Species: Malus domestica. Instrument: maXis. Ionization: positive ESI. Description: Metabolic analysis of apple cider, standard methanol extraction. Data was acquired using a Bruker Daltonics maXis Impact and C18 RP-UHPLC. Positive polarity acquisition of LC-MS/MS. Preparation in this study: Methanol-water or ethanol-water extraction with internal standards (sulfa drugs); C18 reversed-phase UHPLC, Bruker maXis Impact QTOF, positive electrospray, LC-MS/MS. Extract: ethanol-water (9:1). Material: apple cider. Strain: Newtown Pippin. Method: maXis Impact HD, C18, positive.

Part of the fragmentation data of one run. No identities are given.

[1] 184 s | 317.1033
(86.0950, 304)
(105.0321, 32)
(119.0468, 50)
(123.0438, 385)
(124.0486, 29)
(132.1021, 30)
(141.0536, 28)
(147.0441, 259)
(149.0583, 33)
(153.0551, 73)
(157.1341, 196)
(158.1346, 46)
(160.1321, 52)
(161.0575, 68)
(165.0548, 1000)
(166.0599, 90)
(168.1014, 85)
(177.0558, 29)
(179.0710, 42)
(188.0718, 49)
(189.0579, 32)
(207.0666, 126)

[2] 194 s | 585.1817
(85.0284, 33)
(97.0269, 28)
(115.0370, 35)
(123.0434, 1000)
(124.0477, 92)
(127.0388, 225)
(137.0598, 27)
(151.0384, 39)
(165.0553, 590)
(166.0577, 65)
(169.0500, 266)
(193.0509, 39)
(235.0610, 37)
(273.0779, 69)
(291.0876, 571)
(292.0898, 120)
(293.0916, 25)
(303.0858, 29)
(315.0868, 33)
(333.1001, 36)
(357.0995, 47)
(369.0973, 30)

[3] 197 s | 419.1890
(84.0457, 36)
(86.0933, 40)
(149.0089, 86)
(156.1421, 47)
(159.0893, 34)
(160.1348, 34)
(165.0549, 46)
(167.0213, 56)
(188.0721, 77)
(202.1055, 47)
(237.0340, 39)
(249.0272, 34)
(255.0649, 40)
(270.0753, 36)
(365.1465, 64)
(417.2116, 43)
(419.1893, 1000)

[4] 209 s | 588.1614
(107.0475, 235)
(133.0521, 154)
(200.1393, 430)
(213.1262, 204)
(219.0197, 194)
(238.0512, 371)
(245.0918, 240)
(256.1447, 577)
(262.1198, 597)
(275.0907, 431)
(284.1398, 224)
(297.0730, 248)
(304.0713, 846)
(317.0831, 1000)
(331.0484, 294)
(333.0507, 196)
(335.0930, 190)
(359.1728, 907)
(360.1735, 289)
(459.1255, 146)
(585.2188, 328)
(586.2210, 175)

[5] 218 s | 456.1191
(85.0257, 64)
(97.0270, 81)
(99.0433, 31)
(107.0488, 184)
(127.0394, 52)
(145.0488, 28)
(169.0506, 72)
(180.0690, 37)
(219.0210, 26)
(238.0513, 61)
(247.0538, 100)
(275.0908, 67)
(297.0730, 72)
(313.0370, 136)
(331.0492, 1000)
(332.0518, 201)
(333.0528, 31)
(349.0592, 915)
(350.0645, 163)
(351.0624, 48)
(373.0599, 50)
(391.0695, 42)

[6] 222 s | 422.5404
(129.1282, 145)
(131.0013, 1000)
(136.0750, 203)
(149.0112, 844)
(167.0240, 538)
(257.0597, 145)
(415.9721, 165)

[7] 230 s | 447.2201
(147.0384, 59)
(157.0852, 80)
(159.0928, 51)
(159.1199, 48)
(246.0834, 74)
(315.1801, 60)
(447.2207, 1000)

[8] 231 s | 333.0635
(99.0436, 46)
(145.0513, 46)
(177.0489, 68)
(202.1061, 42)
(260.0943, 120)
(261.0936, 36)
(333.0645, 1000)

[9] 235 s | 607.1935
(123.0430, 55)
(147.0450, 57)
(153.0548, 49)
(165.0548, 1000)
(166.0564, 91)
(170.0963, 93)
(195.0670, 35)
(207.0648, 35)
(255.1129, 42)
(273.1232, 109)
(299.1008, 36)
(301.0669, 36)
(317.1031, 814)
(318.1039, 115)
(435.1035, 45)
(605.2184, 59)

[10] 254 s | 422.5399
(98.9755, 143)
(100.9910, 115)
(112.9901, 102)
(131.0014, 727)
(149.0121, 1000)
(167.0234, 520)
(221.0330, 115)

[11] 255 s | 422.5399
(131.0016, 978)
(132.0069, 93)
(149.0125, 1000)
(167.0223, 476)
(202.1076, 129)
(223.0486, 152)
(276.1151, 257)
(332.1391, 90)
(351.9533, 135)

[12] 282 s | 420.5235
(98.9732, 102)
(100.9844, 85)
(112.9907, 84)
(116.9847, 77)
(131.0020, 813)
(149.0127, 1000)
(167.0231, 379)
(413.9766, 76)

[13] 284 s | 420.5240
(112.9885, 141)
(131.0013, 955)
(149.0127, 1000)
(167.0231, 491)
(202.1079, 124)
(203.0549, 141)
(344.1378, 204)
(351.9643, 130)
(413.9878, 167)

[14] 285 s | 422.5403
(112.9891, 133)
(116.9862, 103)
(131.0008, 744)
(149.0128, 1000)
(167.0239, 382)
(203.0517, 258)
(223.0535, 118)
(237.1035, 155)
(289.9416, 133)
(393.9760, 102)

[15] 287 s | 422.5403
(79.9615, 162)
(98.9754, 130)
(100.9898, 164)
(112.9850, 154)
(131.0007, 736)
(134.9955, 226)
(149.0121, 1000)
(167.0236, 627)
(393.9657, 151)

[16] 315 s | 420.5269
(98.9749, 102)
(112.9893, 103)
(119.0024, 93)
(125.9894, 87)
(131.0008, 469)
(149.0113, 1000)
(167.0242, 420)
(223.0549, 119)
(377.0124, 84)
(413.9813, 80)
(415.9727, 101)

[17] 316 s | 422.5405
(98.9763, 162)
(112.9908, 156)
(119.0026, 164)
(131.0016, 752)
(149.0117, 1000)
(167.0236, 715)
(202.1069, 153)
(221.0355, 145)
(223.0504, 195)
(241.0627, 118)
(248.9816, 135)
(413.9782, 162)

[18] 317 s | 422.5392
(98.9737, 106)
(131.0010, 986)
(138.9906, 102)
(149.0118, 1000)
(167.0217, 373)
(193.0023, 86)
(223.0496, 120)
(266.9917, 95)
(393.9727, 109)
(415.9762, 116)

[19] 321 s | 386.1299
(105.0710, 49)
(106.0650, 96)
(108.0434, 82)
(125.0575, 96)
(131.0003, 47)
(156.0127, 91)
(167.0220, 61)
(202.0964, 121)
(205.0687, 82)
(215.0935, 135)
(229.1092, 1000)
(230.0445, 47)
(230.0758, 50)
(230.1168, 515)
(231.1222, 431)
(293.0681, 66)
(311.0800, 47)
(320.1501, 49)
(386.1299, 657)

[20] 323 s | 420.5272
(112.9917, 157)
(116.9845, 125)
(131.0004, 968)
(149.0126, 1000)
(157.0091, 125)
(167.0231, 518)
(237.0334, 112)
(239.0475, 178)
(263.0455, 128)
(393.9697, 146)

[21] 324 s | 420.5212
(98.9748, 109)
(112.9879, 109)
(131.0017, 586)
(135.0004, 99)
(149.0123, 1000)
(167.0244, 517)
(269.9371, 109)
(393.9792, 171)
(413.9854, 137)

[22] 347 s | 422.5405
(98.9743, 135)
(112.9914, 176)
(131.0014, 768)
(149.0116, 1000)
(167.0228, 987)

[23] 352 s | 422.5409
(131.0011, 890)
(149.0135, 1000)
(167.0226, 559)
(177.0057, 200)
(189.0056, 113)
(329.9554, 123)
(393.9641, 161)
(413.9773, 161)

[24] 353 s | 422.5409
(98.9750, 140)
(131.0004, 527)
(149.0130, 1000)
(167.0224, 321)
(219.0130, 89)
(373.9630, 99)

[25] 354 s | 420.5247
(112.9883, 123)
(131.0010, 758)
(149.0121, 1000)
(167.0219, 584)
(201.0058, 123)
(219.0134, 130)
(239.0458, 115)

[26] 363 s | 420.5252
(112.9896, 201)
(131.0006, 1000)
(149.0117, 659)
(167.0236, 854)
(177.0062, 141)
(221.0312, 145)
(239.0421, 167)
(245.9399, 181)
(415.9773, 174)

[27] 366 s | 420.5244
(120.0898, 121)
(130.9999, 936)
(149.0123, 1000)
(167.0238, 724)
(177.0103, 179)
(195.0168, 127)
(239.0449, 237)

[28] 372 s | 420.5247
(131.0009, 1000)
(149.0140, 995)
(167.0219, 511)
(189.0045, 137)
(221.0284, 206)
(239.0428, 155)
(415.9850, 139)

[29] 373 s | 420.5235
(131.0010, 1000)
(149.0115, 971)
(167.0188, 308)
(191.0256, 194)
(219.0212, 145)
(221.0330, 218)
(223.0500, 158)
(239.0438, 257)

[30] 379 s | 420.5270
(131.0002, 998)
(149.0127, 1000)
(167.0222, 884)
(221.0353, 180)
(223.0540, 189)
(239.0489, 224)
(353.9607, 178)

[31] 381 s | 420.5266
(131.0007, 702)
(149.0147, 1000)
(167.0234, 754)
(327.5036, 222)
(376.5175, 187)

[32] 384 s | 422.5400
(131.0009, 750)
(149.0126, 1000)
(167.0197, 401)
(205.0362, 117)
(221.0337, 136)
(245.9372, 122)
(373.9683, 125)
(393.9749, 173)

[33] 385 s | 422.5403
(98.9757, 150)
(131.0008, 839)
(134.9973, 165)
(149.0127, 1000)
(150.0152, 144)
(151.0112, 145)
(167.0215, 480)
(223.0486, 108)
(245.9380, 108)
(257.0520, 191)

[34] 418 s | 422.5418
(98.9752, 193)
(112.9914, 369)
(131.0008, 771)
(149.0123, 1000)
(167.0250, 535)
(239.0473, 239)

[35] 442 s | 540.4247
(81.0680, 33)
(102.0894, 121)
(123.1160, 221)
(124.1197, 38)
(283.2645, 309)
(284.2626, 37)
(300.2978, 33)
(301.2934, 24)
(340.3222, 1000)
(341.3256, 244)
(342.3272, 39)
(366.3364, 90)
(422.3950, 24)
(540.4272, 347)

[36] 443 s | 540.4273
(102.0899, 146)
(123.1156, 255)
(283.2638, 294)
(284.2700, 90)
(340.3221, 1000)
(341.3251, 384)
(342.3325, 62)
(366.3432, 39)
(540.4249, 310)

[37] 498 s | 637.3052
(147.1177, 96)
(205.0695, 40)
(283.2656, 38)
(337.0251, 260)
(393.0880, 412)
(394.0876, 87)
(469.1107, 39)
(525.1801, 370)
(526.1843, 71)
(581.1837, 64)
(581.2437, 1000)
(582.2460, 358)
(583.2532, 78)
(637.3068, 433)

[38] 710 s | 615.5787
(132.9890, 38)
(135.0022, 110)
(184.9759, 24)
(615.5801, 1000)

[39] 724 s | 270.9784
(104.9921, 50)
(132.9877, 87)
(135.0029, 1000)
(148.0850, 83)
(205.0703, 148)
(230.1402, 55)
(269.1666, 37)

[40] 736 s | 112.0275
(57.9334, 360)
(59.9292, 635)
(72.9364, 832)
(88.0047, 199)
(90.9455, 932)
(93.0222, 185)
(97.0086, 633)
(98.0055, 314)
(99.9468, 1000)
(100.9411, 557)
(100.9918, 323)
(101.9471, 292)
(106.0134, 292)
(107.0134, 314)
(108.9593, 372)

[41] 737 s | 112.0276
(56.9620, 178)
(57.9332, 225)
(59.9297, 195)
(72.9355, 719)
(84.0141, 173)
(90.9467, 708)
(93.0203, 387)
(97.0072, 310)
(99.9462, 1000)
(100.9442, 229)
(101.9481, 184)
(102.9551, 160)
(106.0146, 214)
(107.0139, 173)
(108.9581, 448)

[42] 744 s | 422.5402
(112.9909, 86)
(125.9925, 94)
(131.0016, 873)
(149.0117, 1000)
(166.9897, 79)
(167.0239, 535)
(215.9031, 92)
(226.8961, 105)
(235.8765, 84)
(247.9055, 136)
(251.8978, 78)
(252.9078, 91)
(255.9026, 104)
(265.9165, 100)
(266.9167, 78)
(279.9300, 93)
(287.9484, 80)
(288.9347, 86)
(289.9421, 97)
(292.9189, 87)
(320.9277, 78)

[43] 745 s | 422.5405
(98.9743, 90)
(112.9907, 130)
(131.0014, 849)
(149.0114, 1000)
(167.0231, 582)
(191.8829, 73)
(217.8976, 76)
(247.9060, 133)
(250.9142, 77)
(261.9191, 102)
(291.9138, 81)
(331.9539, 78)
(349.9623, 81)
(351.9564, 145)
(393.9697, 119)
(395.9658, 110)
